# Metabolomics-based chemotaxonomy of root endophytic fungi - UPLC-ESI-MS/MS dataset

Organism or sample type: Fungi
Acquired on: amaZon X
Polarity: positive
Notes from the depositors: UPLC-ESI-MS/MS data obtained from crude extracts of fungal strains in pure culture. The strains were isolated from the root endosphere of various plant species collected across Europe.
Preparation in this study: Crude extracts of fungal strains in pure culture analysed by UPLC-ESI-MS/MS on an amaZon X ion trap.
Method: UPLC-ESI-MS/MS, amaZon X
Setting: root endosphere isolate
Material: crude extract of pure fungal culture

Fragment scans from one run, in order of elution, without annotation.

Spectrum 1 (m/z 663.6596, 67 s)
495.0723 25
496.0371 17
496.1905 4
551.2371 90
552.2352 34
593.5543 5
606.3068 3
607.3568 100
608.3073 23
660.4601 5

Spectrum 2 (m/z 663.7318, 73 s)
495.1717 45
496.1601 15
551.1902 75
551.5466 8
552.2061 31
606.9126 5
607.3007 100
608.3138 24
609.0870 3
644.8039 6
648.9575 6

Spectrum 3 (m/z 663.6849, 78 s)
480.8031 4
493.0842 5
495.1089 45
496.0984 17
550.4279 5
551.1781 100
552.2235 29
597.8973 4
607.3062 91
607.4389 13
608.3292 31
617.3034 5
625.8691 3

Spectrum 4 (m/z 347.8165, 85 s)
168.0218 29
213.9044 82
215.0844 20
222.0698 77
225.9905 27
235.9905 21
236.1975 22
237.0143 100
252.1155 17
252.9905 25
261.7458 22
279.9592 29
283.9590 23
293.7493 26
295.9019 24
297.9104 20
298.2755 28
311.8683 57
327.7307 26
329.8785 54
330.9597 20
335.9324 18

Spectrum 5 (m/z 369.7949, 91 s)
138.9279 30
151.0137 14
151.9903 11
193.8572 49
235.7498 15
235.9171 28
253.7470 12
253.8984 6
277.9907 7
303.8654 18
304.7715 9
322.8655 13
335.3156 11
339.9901 20
346.3025 11
350.1174 25
351.1088 45
352.1779 16
353.2092 10
354.8765 100
360.0841 20
363.0828 7

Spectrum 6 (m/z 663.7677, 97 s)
292.0842 8
338.0216 4
468.8660 7
495.1048 53
496.1878 8
521.6277 7
533.1492 4
551.2208 93
551.4661 16
552.2899 45
579.3031 6
588.9280 5
607.3215 100
608.2962 69
616.1960 5
618.0213 6
623.0215 4
624.7407 6
635.0222 4
647.4930 8
653.3658 7
654.3340 5

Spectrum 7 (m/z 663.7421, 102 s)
495.1171 26
496.1022 20
550.6791 5
551.2180 93
552.1405 21
552.2699 6
593.7717 4
607.3122 100
607.7887 4
608.3135 16
617.8032 4
625.5853 5
647.3958 4

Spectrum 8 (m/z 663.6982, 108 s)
495.1377 19
496.1490 23
551.1879 75
552.1697 11
599.5221 3
607.3094 100
607.6510 7
608.3112 28
615.2900 4
626.5067 6
645.8031 3

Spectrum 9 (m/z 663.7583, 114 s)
306.0844 7
451.8037 8
495.1033 39
496.1459 19
497.0845 5
528.8971 7
551.2377 100
551.6932 8
552.2269 42
565.8971 4
576.0220 5
587.7729 5
607.2882 93
607.7394 8
608.2910 25
608.4910 5
616.8057 6
617.0445 6
617.7097 4
618.2093 7
624.8079 6
625.3669 6

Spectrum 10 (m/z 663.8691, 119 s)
251.9288 5
333.9905 9
397.0217 7
495.1363 40
496.1804 39
501.8350 6
537.2939 5
550.9296 10
551.2158 99
551.6165 6
551.7877 7
552.2571 46
599.3599 7
606.9327 9
607.2955 100
607.4761 26
608.3017 39
613.8973 5
617.6326 6
637.6467 7
644.9913 6
653.9287 6

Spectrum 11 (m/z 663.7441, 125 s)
312.0230 4
327.8654 7
387.9341 4
451.0545 4
487.4921 8
495.1485 48
496.1130 14
550.7474 6
551.2426 100
552.1864 38
554.3967 4
571.0535 6
577.7406 5
598.1780 5
607.3395 78
608.3092 24
615.0955 4
625.3000 4
633.2095 3
645.4284 3
647.2473 4
647.9278 4

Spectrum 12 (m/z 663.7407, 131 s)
495.0096 17
495.2429 16
496.0917 17
496.3750 5
516.1786 5
551.1947 80
551.6923 9
552.2887 27
583.6469 5
590.3052 5
594.9235 6
605.4296 5
606.5844 5
607.3046 100
608.2925 31
617.0084 5
629.2411 5
632.9026 12
638.5864 5
644.0319 6
655.3047 5
659.5753 5

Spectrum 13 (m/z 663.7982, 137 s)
381.9283 4
419.8659 4
448.9000 4
495.1224 62
496.0655 20
496.2084 5
498.1155 4
515.1133 6
525.7412 4
550.8315 9
551.2131 90
551.9963 5
552.2430 22
552.6611 4
600.0272 4
607.2870 100
608.2835 40
608.4321 7
618.8035 5
635.9632 9
644.8994 5
653.6466 4

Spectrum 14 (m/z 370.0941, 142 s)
119.0848 26
120.9906 61
129.0845 42
161.0209 20
189.0526 34
193.8345 30
194.0926 23
236.0017 73
255.3033 100
271.8965 57
272.1905 44
276.2405 59
321.0215 37
322.8657 31
324.9587 32
337.9696 53
349.8954 92
350.6785 71
351.0887 26
351.7396 22
353.0842 63
354.7733 100

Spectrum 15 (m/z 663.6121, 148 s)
251.9905 3
303.8657 3
362.3654 4
391.0222 4
400.1155 5
495.0901 36
496.0963 13
551.2408 100
552.1534 32
552.3752 3
553.8987 4
587.9596 5
599.0844 4
601.4596 6
607.3126 88
608.2581 15
614.3995 7
624.2719 5
629.8655 4
645.1166 14
646.3658 4
647.0842 4

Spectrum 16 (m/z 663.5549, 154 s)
210.9907 4
438.9594 4
493.7422 8
495.1286 30
495.3702 5
496.0990 31
548.2405 5
551.1479 85
551.4753 9
551.8182 5
552.1171 23
552.4159 7
583.8656 5
606.7351 8
607.3313 100
608.2992 30
608.8352 4
643.9802 7
644.7934 10
645.1538 5
653.6474 11
660.7104 4

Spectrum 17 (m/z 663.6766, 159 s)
390.8031 7
421.2720 7
452.8918 9
472.0229 5
495.1536 32
496.1017 23
514.9595 5
532.8182 12
533.8657 7
551.2784 58
552.2133 28
569.9316 5
583.8967 4
597.8342 5
603.2408 5
607.2689 100
607.6329 4
608.3574 34
625.0282 5
627.2094 4
643.6920 5
644.6848 6

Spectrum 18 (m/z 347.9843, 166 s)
192.9595 17
214.0741 16
221.9610 25
234.0025 14
235.0297 11
237.0045 100
250.9334 17
252.0842 13
259.0220 21
261.7431 15
261.9486 11
265.8964 18
280.0192 38
298.9280 15
300.8352 19
310.9818 29
312.0030 88
322.9591 11
328.0541 28
329.8040 47
329.9770 36
330.8990 14

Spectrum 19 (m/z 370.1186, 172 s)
150.9626 100
151.8994 14
178.8998 72
208.9909 37
211.8671 42
235.8342 78
243.0831 15
245.9907 18
268.7717 34
281.8968 18
287.8056 78
290.0219 33
306.8340 24
308.0222 15
327.7407 24
328.0875 32
337.9279 24
341.7867 45
346.2739 82
350.9141 22
351.9937 93
354.8336 32

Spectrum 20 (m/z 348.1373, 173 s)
192.0436 6
205.9279 4
218.9364 3
222.9415 5
236.8579 7
250.9272 3
261.9630 10
264.9047 15
269.0218 4
279.9047 8
282.9633 29
290.2093 3
297.9335 100
298.7828 18
299.0135 4
300.8896 34
311.8547 7
327.9797 4
328.9766 7
329.9648 34
330.8356 3

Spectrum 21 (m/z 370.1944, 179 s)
150.8847 92
151.8662 28
164.9269 20
165.9283 28
178.9189 58
180.0532 35
184.0218 36
193.9811 98
256.8626 33
267.9925 32
297.8656 14
306.8539 92
307.8979 88
320.7719 15
335.9284 24
338.9587 16
340.8339 13
349.8846 64
352.0093 100
354.7392 79
354.9461 87
359.7184 23

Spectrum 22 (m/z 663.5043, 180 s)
300.8656 6
313.8347 9
348.1064 10
436.2406 11
495.2130 35
496.0724 15
551.2567 96
551.7124 7
552.2738 42
567.2544 9
584.6482 6
607.2853 100
608.2007 12
608.3958 9
626.8561 5
630.8478 6
635.2718 8
641.8474 5
643.8504 6
644.5540 5
653.0240 5
660.0575 8

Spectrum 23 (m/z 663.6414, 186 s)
301.8341 5
335.7937 4
337.9908 6
495.1220 39
496.1371 23
528.0608 7
535.1467 9
537.0530 5
551.2372 100
552.1772 12
606.6468 7
607.3148 91
608.0001 5
608.3588 28
625.5858 6
627.8613 4
644.6183 5
645.3293 4
645.7657 5
646.0001 4
647.5217 5
654.4030 6

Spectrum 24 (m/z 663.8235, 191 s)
275.2094 4
378.7094 4
495.0113 36
495.1773 10
496.0523 11
547.5529 4
551.1709 88
552.2244 31
552.6248 4
586.2093 9
590.0839 4
607.3297 100
607.7036 5
607.9741 4
608.3975 28
620.4282 6
621.4326 5
626.0248 6
641.8967 4
644.8472 6
645.1396 10
647.1528 3

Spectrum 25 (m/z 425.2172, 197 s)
138.0032 12
170.0368 13
238.0130 7
239.0268 4
255.9141 7
256.1027 3
264.9929 6
388.9488 3
407.0292 100
408.0138 18

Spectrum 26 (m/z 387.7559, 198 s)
130.9592 10
133.0840 6
149.1106 7
170.0218 8
176.9906 6
194.9584 3
295.8749 29
296.9016 10
321.9293 8
340.8971 21
351.9600 8
358.7419 5
360.2093 10
367.8545 4
368.7390 6
368.9351 5
369.9974 8
370.1632 6
371.0663 100
380.3369 3

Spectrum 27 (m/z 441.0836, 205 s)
138.0528 7
212.9532 8
235.9061 7
248.8040 8
256.0895 15
262.8967 8
271.1159 8
283.2091 11
284.0217 8
285.0528 8
302.9609 7
309.9151 12
340.0847 10
383.2409 11
392.9609 27
396.8965 7
400.7406 7
403.1156 16
409.8914 7
413.3683 12
423.0314 100
424.0124 14

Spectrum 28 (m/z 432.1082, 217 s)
126.0316 7
133.0457 8
178.8058 11
209.0219 10
219.9279 11
235.8029 9
262.9631 9
267.0481 12
279.9907 7
296.0344 14
314.9485 13
350.0591 8
354.7731 11
395.8965 7
399.1156 8
402.8931 47
403.0378 15
406.8683 10
412.9540 24
414.0152 10
415.0200 100
430.1163 19

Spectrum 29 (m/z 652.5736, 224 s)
244.0349 100
244.9666 11
305.8657 5
361.7404 4
370.0679 4
381.1485 5
409.1664 9
440.0065 75
440.9339 15
478.9258 6
516.8411 8
524.9832 5
537.8931 4
553.2164 5
569.5034 5
576.8206 7
588.8586 4
606.1168 7
616.6923 5
617.1418 5
632.0169 4
633.0808 7

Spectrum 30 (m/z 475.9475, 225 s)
148.8339 5
293.8027 4
335.0813 9
340.8990 7
345.9352 17
346.6782 4
405.4406 5
414.9939 5
429.0331 5
439.8166 7
440.9484 4
446.9709 8
450.8202 5
452.7093 8
455.9255 11
456.9594 8
457.8272 5
458.0679 11
458.6966 6
459.0869 100
460.1441 18
464.4905 6

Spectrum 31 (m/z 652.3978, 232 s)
180.9281 32
244.0107 25
306.9839 31
337.9847 100
387.8073 60
439.8870 33
440.1263 62
541.1268 24
550.0211 44
554.8973 24
555.9874 40
587.0969 23
614.3417 33
630.9454 32
631.7722 30
632.1438 37
632.8958 24
633.2396 35
634.1187 41
634.5541 34
637.0995 26
638.5346 27

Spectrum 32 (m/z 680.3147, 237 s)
290.8955 18
316.8315 11
317.9271 14
328.6809 9
332.8546 10
334.0320 18
335.8543 14
337.0313 12
338.8711 10
363.9566 23
365.9344 100
366.9837 43
367.9984 29
384.8484 15
391.7734 30
396.9265 9
464.8405 17
465.8978 10
482.8949 17
533.0233 12
647.0416 9
662.1445 33

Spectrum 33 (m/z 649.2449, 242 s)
305.9626 4
333.9507 100
334.9479 17
335.9813 47
336.9553 4

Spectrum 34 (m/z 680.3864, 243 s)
281.8655 9
333.9699 66
334.9019 7
335.9209 31
336.7037 8
339.8854 9
364.9317 16
365.9630 89
366.9783 44
368.0294 56
368.9684 12
369.9696 100
391.7137 9
467.8672 8
511.1863 7
562.9531 7
580.0439 8
642.7939 7
660.1447 11
661.1639 7
662.1081 7
678.6194 7

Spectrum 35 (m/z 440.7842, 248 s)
150.0157 27
189.9814 13
217.9795 46
246.9884 11
249.9619 50
265.0191 92
266.0253 20
267.9848 26
295.9074 29
304.9039 14
374.0015 14
387.0128 18
389.1130 11
392.0070 22
405.0298 28
405.9476 12
421.0132 50
421.9851 32
423.0128 58
423.9647 100
424.1765 18
425.0056 17

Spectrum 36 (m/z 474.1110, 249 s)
158.9848 23
187.9307 13
197.9877 12
217.9399 100
264.9897 23
295.9368 23
297.8654 10
313.9846 15
337.9811 13
338.9966 12
355.9963 10
412.7858 10
413.8811 10
425.9351 12
436.9525 31
438.0012 18
439.9671 11
449.3285 12
450.8511 12
454.0442 21
454.9271 43
456.0151 31

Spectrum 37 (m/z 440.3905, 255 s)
124.0130 7
150.0477 7
160.0062 6
165.9245 4
250.0275 5
264.0088 11
265.0304 12
268.0594 4
287.9373 39
295.9725 9
304.9678 7
306.9669 15
377.0557 3
387.0355 17
403.0248 26
404.0332 19
405.0103 52
405.9814 4
421.0158 21
422.0486 17
423.0157 47
424.0026 100

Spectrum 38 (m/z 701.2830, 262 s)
336.0090 19
336.9832 11
354.0053 21
362.1035 16
366.0109 22
367.0316 13
367.9885 100
369.0151 18
370.0107 11
383.9894 17
385.0083 15
385.9487 14
387.9839 44
457.0929 12
475.2125 24
570.3542 11
588.3378 26
680.2058 15
681.1370 33
682.0928 9
683.4274 42
684.4565 21

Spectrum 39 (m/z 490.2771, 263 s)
176.9956 29
191.0293 15
286.9701 17
313.8802 9
314.9119 95
316.0143 15
328.9153 8
330.0078 15
358.9801 11
361.9488 100
362.9167 27
364.0418 11
398.0870 10
437.8212 11
441.8655 9
443.0031 48
443.9030 11
456.9846 17
469.9666 18
471.0762 12
472.0793 21
472.9525 8

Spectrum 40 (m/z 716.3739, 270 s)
351.8882 7
353.9547 27
366.0159 9
367.9557 9
381.8934 7
383.0972 10
383.9731 39
384.9674 14
394.6942 9
419.8307 6
424.7673 18
437.7058 8
441.6671 6
459.7855 25
460.9831 7
569.8914 7
580.0034 8
680.1701 34
681.2058 19
697.1354 8
698.1968 100
699.0966 14

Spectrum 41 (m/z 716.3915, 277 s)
295.8774 5
383.0055 10
383.9901 29
384.9858 12
423.7432 5
424.8445 5
442.8520 8
443.7603 6
460.7864 5
486.8456 8
548.0540 14
551.9220 7
553.0167 8
570.9949 7
579.9246 11
654.1223 6
655.0687 5
680.2308 95
681.2237 18
696.2273 15
698.1650 100
699.0927 18

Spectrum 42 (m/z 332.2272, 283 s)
179.9660 21
195.9580 5
214.0102 12
282.9432 4
293.9404 4
295.9874 100
297.0215 8
311.9542 7
313.2058 5
313.9417 15

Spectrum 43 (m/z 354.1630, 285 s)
134.0172 18
136.0235 36
150.9222 41
177.9913 25
178.8931 30
195.8852 20
203.7971 17
207.9235 28
222.9420 51
225.8979 19
235.9130 15
253.9099 100
292.0337 37
292.9577 12
295.9283 37
305.9512 13
306.9568 32
324.0715 21
334.0198 32
334.9369 14
335.9276 56
337.0422 28

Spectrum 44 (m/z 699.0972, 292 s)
295.9886 4
336.0703 4
338.0307 13
352.0363 64
353.0110 11
353.9846 26
365.9643 13
367.9855 100
368.9491 7
369.9850 7
381.9480 25
382.9594 7
383.9808 6
425.9453 5
524.1307 4
635.1946 6
636.2425 5
665.1630 4
666.1472 4
680.2146 12
681.1770 7
682.1233 5

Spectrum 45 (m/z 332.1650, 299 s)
166.9397 4
181.9863 11
213.9807 98
214.9826 11
281.9477 5
284.9598 19
285.9175 3
296.0112 8
299.9627 59
301.0078 8
313.0597 7
313.2826 6
313.9258 100
314.8931 10

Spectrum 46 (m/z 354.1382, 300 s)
104.9020 4
150.9668 86
165.9164 4
177.8486 4
178.8434 37
193.8948 100
194.8655 6
197.2415 5
219.9594 4
223.7836 7
241.8702 5
251.9454 3
262.9918 4
321.9141 18
323.0052 7
333.9697 38
334.9159 5

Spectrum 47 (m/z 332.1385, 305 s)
181.9494 11
213.9815 100
214.9693 13
266.9883 6
281.9841 5
285.0079 20
285.9772 4
296.0477 8
299.9956 52
301.0081 8
312.9003 4
313.3075 10
313.9322 96
314.9889 8

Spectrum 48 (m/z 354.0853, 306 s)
150.9234 90
178.1092 5
178.9128 25
193.8838 100
217.7733 12
225.7797 6
249.8968 6
252.7799 5
254.0129 5
260.0217 8
262.8265 5
286.0220 6
292.9905 8
304.1797 7
309.7096 8
310.7427 5
317.0784 4
321.9398 4
323.8369 6
333.9839 23
335.8722 7
337.0219 5

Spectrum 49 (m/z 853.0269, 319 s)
398.1155 18
399.1294 8
560.3099 6
706.4330 100
707.4102 41
708.4160 9

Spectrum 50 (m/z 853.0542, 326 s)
380.2251 3
398.1702 21
399.1811 4
493.0254 3
706.4511 100
707.4167 50
708.3933 7
850.4834 5

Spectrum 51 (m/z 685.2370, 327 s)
311.7541 4
323.9338 3
335.9789 5
337.9823 5
352.0889 4
353.9789 100
367.9698 14
368.9783 4
369.9521 5
379.8709 4
392.8144 4
410.8271 23
420.8613 3
427.8019 15
428.8196 5
437.7769 3
525.0347 6
565.0281 3
652.1579 5
653.1216 4

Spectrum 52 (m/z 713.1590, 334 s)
335.9492 5
353.9998 19
366.0459 3
367.9785 100
379.9694 4
380.9750 17
381.9824 10
395.9785 11

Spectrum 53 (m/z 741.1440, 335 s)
364.0276 16
367.9924 35
369.0141 4
382.0239 8
394.0284 17
394.9800 12
395.9775 100
425.9900 13
565.5656 13
566.6382 6
567.1608 4
567.6992 4
679.1487 3
694.2421 5
707.2501 3
710.2045 4
723.2797 3

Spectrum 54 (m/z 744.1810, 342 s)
363.8506 9
368.0377 28
368.9806 15
369.9808 11
380.7156 8
381.9887 16
382.9340 10
383.9754 11
395.9740 92
397.0122 77
397.9444 34
410.8555 9
412.0426 9
465.8104 8
532.9670 9
647.2927 11
679.1678 10
680.2195 50
710.3036 14
711.2823 14
712.1854 100
713.1738 17

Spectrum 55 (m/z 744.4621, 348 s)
309.8372 15
367.9925 14
392.7688 22
394.7596 60
395.8240 16
397.0045 18
399.9992 14
424.7594 65
425.7483 27
435.8250 20
456.8030 16
487.8333 86
488.8101 14
504.9860 20
518.8871 24
522.8098 16
533.0125 77
533.9637 18
553.9199 20
584.0054 14
712.2375 100
713.1971 47

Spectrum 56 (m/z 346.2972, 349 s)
195.9752 11
210.0255 4
227.9621 16
232.9995 7
279.9592 15
281.0127 4
296.0070 57
296.9601 9
313.9944 100
314.9545 25
328.0141 89
328.9969 21

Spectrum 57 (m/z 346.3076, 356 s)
165.9831 5
168.0023 3
195.9585 11
198.0482 4
209.9874 7
228.0023 19
233.0203 10
280.0450 7
280.9759 5
281.8720 4
296.0001 74
313.9824 100
314.9039 8
325.9914 10
327.0359 7
328.0128 94

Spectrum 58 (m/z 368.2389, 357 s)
207.9022 55
234.0235 22
236.9137 43
239.9361 16
247.8467 22
267.0261 15
277.9301 16
292.8969 24
306.0090 54
314.8708 14
317.9355 25
318.9116 21
334.7635 16
335.8595 19
339.8978 25
341.8343 15
347.6562 18
348.1072 100
349.0435 89
349.9542 50
353.0224 19
353.9478 33

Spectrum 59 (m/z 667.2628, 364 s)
317.9990 14
335.9699 35
343.0535 22
354.0096 57
354.9772 9
367.9444 30
369.9694 9
431.9936 13
462.0964 8
464.1098 94
465.0851 15
488.9874 10
521.0294 33
539.0323 8
564.1592 10
605.1601 11
634.2040 12
635.2095 100
636.1754 35
647.2078 16
648.2597 8
649.2019 14

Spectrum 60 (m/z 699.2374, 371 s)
291.9321 18
325.9343 7
339.9325 22
351.9489 25
353.9754 10
368.0146 100
368.9898 17
369.9488 18
383.9580 5
523.8979 13
524.9703 5
611.1483 7
625.1586 7
651.1597 5
664.3525 5
666.1116 6
667.1493 5
669.2225 16
679.3399 8
680.1595 7
681.1902 12
682.1984 5

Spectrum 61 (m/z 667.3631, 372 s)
322.0499 70
335.9960 57
353.9973 100
366.0027 52
367.9996 83
369.9783 28
409.8918 29
410.8000 99
411.7387 28
464.1028 86
515.0535 28
521.0046 97
538.9072 87
539.9132 27
585.1985 33
605.1727 49
614.2605 31
617.1956 40
618.2227 30
635.1870 61
646.2524 59
647.2195 55

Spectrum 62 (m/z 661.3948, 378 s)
288.0087 8
296.0009 6
324.0336 6
325.0237 100
326.0461 15
506.9729 4
522.8046 4
542.0692 4
607.1439 19
608.0846 4
623.0651 5
624.1748 4
624.5052 6
625.1918 22
626.1578 5
641.0887 6
641.2897 3
642.1414 6
642.7606 5
643.2136 16
643.7655 4
644.1631 7

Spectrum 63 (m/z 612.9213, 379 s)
179.9776 11
249.9728 21
267.9166 20
279.9557 31
292.7997 12
297.9903 9
309.9653 31
310.9787 10
324.9869 19
328.0093 100
448.9187 10
477.0051 11
493.1471 11
494.9722 11
564.2017 9
565.0807 9
577.1703 34
593.2166 23
593.9191 15
594.1693 10
595.1029 15
595.3378 10
